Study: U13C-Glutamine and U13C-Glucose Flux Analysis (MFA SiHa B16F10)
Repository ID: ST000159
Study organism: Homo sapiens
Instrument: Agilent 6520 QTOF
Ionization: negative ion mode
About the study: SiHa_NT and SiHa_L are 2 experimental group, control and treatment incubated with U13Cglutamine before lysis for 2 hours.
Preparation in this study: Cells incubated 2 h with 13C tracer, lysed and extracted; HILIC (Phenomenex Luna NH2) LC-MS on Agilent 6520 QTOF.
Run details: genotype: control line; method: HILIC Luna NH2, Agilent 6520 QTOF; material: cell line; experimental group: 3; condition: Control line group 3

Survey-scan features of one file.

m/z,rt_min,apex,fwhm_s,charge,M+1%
404.142,3.18,1.1e3,30,-,-
811.534,3.18,1.0e3,14,-,-
366.107,3.20,2.7e3,23,-,-
279.163,3.20,2.5e3,15,-,-
483.316,3.20,1.9e3,15,-,-
783.517,3.20,1.8e3,24,-,-
291.101,3.20,1.0e3,9,-,-
267.144,3.21,1.2e3,6,-,-
283.091,3.21,1.2e3,17,-,-
809.528,3.21,1.1e3,8,-,-
467.307,3.23,2.9e3,27,1,31
731.486,3.25,2.4e3,23,-,-
836.543,3.25,1.7e3,26,1,79
399.114,3.25,1.7e3,88,-,-
455.288,3.25,1.5e3,20,-,-
331.271,3.25,1.1e3,8,-,-
451.273,3.25,1.0e3,13,-,-
187.090,3.25,1.0e3,5,-,-
287.004,3.25,1.0e3,8,-,-
847.548,3.26,2.8e3,23,1,52
438.294,3.26,2.4e3,19,1,40
778.531,3.26,1.1e3,8,-,-
315.118,3.26,1.0e3,13,-,-
251.133,3.28,1.7e3,17,-,-
120.039,3.28,1.6e3,51,-,-
450.269,3.30,3.1e3,12,-,-
390.268,3.30,1.9e3,18,-,-
183.014,3.30,1.2e3,28,-,-
566.200,3.31,1.2e3,9,-,-
150.932,3.31,1.1e3,74,-,-
237.114,3.33,2.1e3,19,-,-
691.454,3.33,1.8e3,27,-,-
371.142,3.35,1.7e3,20,-,-
227.030,3.35,1.4e3,21,-,-
662.473,3.36,9.8e2,24,-,-
785.532,3.38,3.3e3,22,1,65
811.544,3.38,2.1e3,21,-,-
573.216,3.38,1.5e3,20,-,-
388.249,3.38,1.2e3,19,-,-
143.034,3.38,1.0e3,23,-,-
